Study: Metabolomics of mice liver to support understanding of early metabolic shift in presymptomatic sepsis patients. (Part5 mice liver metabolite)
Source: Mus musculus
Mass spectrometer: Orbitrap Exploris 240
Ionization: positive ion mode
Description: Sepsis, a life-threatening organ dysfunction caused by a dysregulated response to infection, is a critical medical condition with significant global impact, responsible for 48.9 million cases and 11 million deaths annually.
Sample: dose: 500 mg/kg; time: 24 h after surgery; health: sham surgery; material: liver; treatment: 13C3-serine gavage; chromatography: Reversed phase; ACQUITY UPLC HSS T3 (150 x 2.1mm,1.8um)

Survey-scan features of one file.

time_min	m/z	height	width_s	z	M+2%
7.20	560.487	3.2e5	3	3	-
7.20	802.129	3.1e5	3	-	-
7.20	790.429	2.4e5	5	-	-
7.21	273.167	4.1e5	5	-	-
7.21	809.109	3.6e5	4	3	-
7.21	857.987	3.4e5	4	-	-
7.21	686.790	3.4e5	3	-	-
7.21	749.424	3.1e5	3	3	-
7.21	117.091	2.9e5	5	-	-
7.21	858.235	2.8e5	3	-	-
7.21	686.591	2.7e5	3	-	-
7.22	830.252	5.5e5	4	-	-
7.22	830.050	4.8e5	3	-	-
7.22	825.462	4.5e5	5	-	-
7.22	817.803	4.0e5	3	-	-
7.22	833.052	3.6e5	3	-	-
7.22	756.626	3.3e5	5	-	-
7.22	817.132	3.3e5	4	-	-
7.22	211.133	3.1e5	6	-	-
7.22	197.117	2.8e5	4	-	-
7.22	207.159	2.3e5	3	-	-
7.22	824.959	2.2e5	3	-	-
7.22	158.027	1.9e5	7	-	-
7.23	673.369	7.9e5	3	3	-
7.23	167.107	3.4e5	16	-	-
7.23	101.060	3.0e5	7	-	-
7.23	127.112	2.8e5	3	-	-
7.23	777.685	2.2e5	3	-	-
7.25	332.197	1.6e6	3	-	-
7.25	827.978	1.5e6	3	2	-
7.25	827.812	1.3e6	3	3	-
7.25	638.876	1.3e6	3	2	-
7.25	155.047	1.2e6	3	-	-
7.25	828.312	1.1e6	3	-	-
7.25	177.112	1.1e6	3	-	-
7.25	709.840	1.1e6	3	-	-
7.25	103.039	9.8e5	3	-	-
7.25	709.983	9.5e5	3	-	-
7.25	199.094	9.5e5	3	-	-
7.25	711.986	8.9e5	3	-	-
7.25	710.126	7.6e5	3	-	-
7.25	709.697	6.6e5	3	-	-
7.25	839.817	4.2e5	3	3	-
7.25	746.853	4.1e5	3	-	-
7.25	710.413	2.2e5	3	-	-
7.25	797.435	2.0e5	4	-	-
7.25	104.963	2.0e5	34	-	-
7.26	830.315	1.6e6	3	2	-
7.26	830.146	1.3e6	3	3	-
7.26	830.650	1.1e6	4	-	-
7.26	711.842	1.0e6	3	-	-
7.26	861.491	8.1e5	3	2	-
7.26	861.742	7.8e5	3	-	-
7.26	686.392	7.3e5	3	1	-
7.26	711.698	6.0e5	3	-	-
7.26	712.129	5.7e5	3	-	-
7.26	689.794	5.5e5	3	-	-
7.26	829.982	4.5e5	3	1	-
7.26	712.272	4.3e5	3	-	-
7.26	862.243	3.6e5	3	-	-
7.26	689.194	3.5e5	3	-	-
7.26	649.236	3.3e5	3	-	-
7.26	842.153	3.1e5	3	3	-
7.26	314.850	1.6e5	11	-	-
7.27	88.021	8.7e5	3	-	-
7.27	179.107	8.6e5	4	-	-
7.27	689.394	7.8e5	3	-	-
7.27	689.594	7.0e5	3	-	-
7.27	675.387	5.4e5	3	-	-
7.27	392.255	4.3e5	7	-	-
7.27	88.076	3.7e5	186	-	-
7.27	861.241	3.6e5	3	-	-
7.27	746.928	2.9e5	3	-	-
7.28	211.094	1.5e6	3	-	-
7.28	151.112	6.5e5	3	-	-
7.28	843.983	5.1e5	3	-	-
7.28	202.144	4.5e5	3	-	-
7.28	183.102	3.3e5	7	-	-
7.28	93.070	3.2e5	3	-	-
7.28	371.241	1.7e5	3	-	-
7.29	225.043	6.8e5	3	-	-
7.29	171.102	5.2e5	3	-	-
7.29	684.942	4.4e5	3	-	-
7.29	123.117	3.2e5	3	-	-
7.31	195.138	3.0e5	3	-	-
7.32	101.096	1.1e6	3	-	-
7.32	155.107	8.8e5	4	-	-
7.32	195.099	5.3e5	3	-	-
7.32	173.117	4.8e5	3	-	-
7.32	109.101	3.8e5	9	-	-
7.33	781.462	1.5e6	3	-	-
7.33	358.270	5.4e5	3	-	-
7.34	843.731	7.3e5	5	-	-
7.36	783.631	1.6e6	3	-	-
7.36	839.247	6.2e5	6	-	-
7.36	796.929	5.4e5	5	-	-
7.37	783.568	1.4e6	6	-	-
7.37	783.500	1.3e6	5	-	-
7.38	839.390	1.4e6	3	-	-
7.38	783.701	1.3e6	5	-	-
7.38	734.719	9.4e5	3	-	-
7.39	758.791	1.1e6	4	-	-
7.39	183.138	9.5e5	3	-	-
7.40	885.198	1.7e6	3	-	-
7.40	243.088	1.7e6	3	-	-
7.40	774.799	1.6e6	3	-	-
7.40	688.711	1.2e6	3	-	-
7.40	758.415	1.1e6	4	-	-
7.40	885.626	1.1e6	3	-	-
7.40	884.913	8.3e5	5	-	-
7.40	95.086	8.0e5	3	-	-
7.40	782.171	7.5e5	5	-	-
7.40	866.903	7.1e5	3	-	-
7.41	885.053	1.1e6	3	-	-
7.41	775.047	9.9e5	4	-	-
7.41	774.421	8.6e5	3	-	-
7.41	688.599	6.6e5	5	-	-
7.44	796.564	9.5e5	4	-	-
7.47	798.249	1.5e6	3	-	-
7.47	771.706	1.5e6	5	-	-
7.47	309.227	1.3e6	5	-	-
7.48	701.704	1.0e6	3	-	-
7.48	798.174	7.5e5	5	-	-
7.48	203.086	7.1e5	13	-	-
7.48	781.758	6.1e5	5	-	-
7.48	765.363	5.6e5	5	-	-
7.49	771.038	1.6e6	2	-	-
7.50	771.238	1.1e6	3	-	-
7.50	798.348	8.9e5	4	-	-
7.56	212.165	1.2e6	3	-	-
7.57	158.027	8.7e5	3	-	-
7.57	83.085	3.9e5	5	-	-
7.57	209.154	2.9e5	11	-	-
7.59	268.188	7.9e5	3	-	-
7.60	207.138	4.6e5	3	-	-
7.61	203.128	1.3e6	3	-	-
7.61	238.178	4.7e5	5	-	-
7.61	185.117	4.0e5	6	-	-
7.62	181.122	1.5e6	3	-	-
7.65	381.254	1.2e6	3	-	-
7.65	549.344	6.1e5	3	-	-
7.66	205.143	1.1e6	3	-	-
7.66	205.122	6.5e5	3	-	-
7.67	257.222	1.2e6	3	-	-
7.67	315.134	6.8e5	3	-	-
7.67	186.149	5.2e5	3	-	-
7.68	163.075	8.3e5	3	-	-
7.68	337.116	7.6e5	3	-	-
7.68	384.296	5.5e5	4	-	-
7.68	367.269	5.2e5	3	-	-
7.68	201.149	2.7e5	5	-	-
7.71	259.238	1.7e6	3	-	-
7.72	273.110	6.8e5	3	-	-
7.72	200.164	5.2e5	3	-	-
7.73	495.224	1.2e6	3	-	-
7.73	299.062	1.1e6	3	-	-
7.73	796.924	3.3e5	7	-	-
7.75	199.180	4.5e5	7	-	-
7.76	298.178	1.6e6	3	-	-
7.76	243.195	1.3e6	3	-	-
7.76	107.049	1.1e6	3	-	-
7.76	227.212	9.4e5	3	-	-
7.76	242.211	8.8e5	3	-	-
7.76	95.085	6.0e5	6	-	-
7.76	246.222	3.8e5	3	-	-
7.76	235.133	3.3e5	5	-	-
7.77	109.101	1.1e6	4	-	-
7.77	304.894	4.7e5	76	-	-
7.78	255.158	4.9e5	7	-	-
7.78	677.335	2.6e5	3	-	-
7.79	241.178	4.3e5	3	-	-
7.80	155.107	5.9e5	15	-	-
7.80	195.138	4.3e5	3	-	-
7.80	217.143	3.1e5	5	-	-
7.81	346.222	7.4e5	3	-	-
7.81	191.164	5.3e5	3	-	-
7.81	226.951	1.9e5	59	-	-
7.82	225.043	6.5e5	3	-	-
7.82	219.138	3.8e5	3	-	-
7.82	269.174	2.2e5	23	-	-
7.82	123.117	1.7e5	4	-	-
7.83	448.218	1.6e6	3	-	-
7.83	215.164	4.6e5	6	-	-
7.83	183.138	2.9e5	7	-	-
7.85	265.104	9.0e5	3	-	-
7.85	170.154	7.9e5	3	-	-
7.85	237.157	7.0e5	3	-	-
7.85	100.076	3.2e5	10	-	-
7.86	308.170	5.5e5	3	-	-
7.86	81.070	5.1e5	9	-	-
7.86	237.147	3.9e5	5	-	-
7.86	442.337	2.6e5	4	-	-
7.86	99.044	2.3e5	3	-	-
7.87	317.243	6.3e5	3	-	-
7.88	350.987	6.3e5	3	-	-
7.88	254.994	5.0e5	3	-	-
7.88	176.989	4.3e5	3	-	-
7.89	174.992	1.5e6	3	-	-
7.89	534.254	1.0e6	3	-	-
7.89	348.990	6.8e5	3	-	-
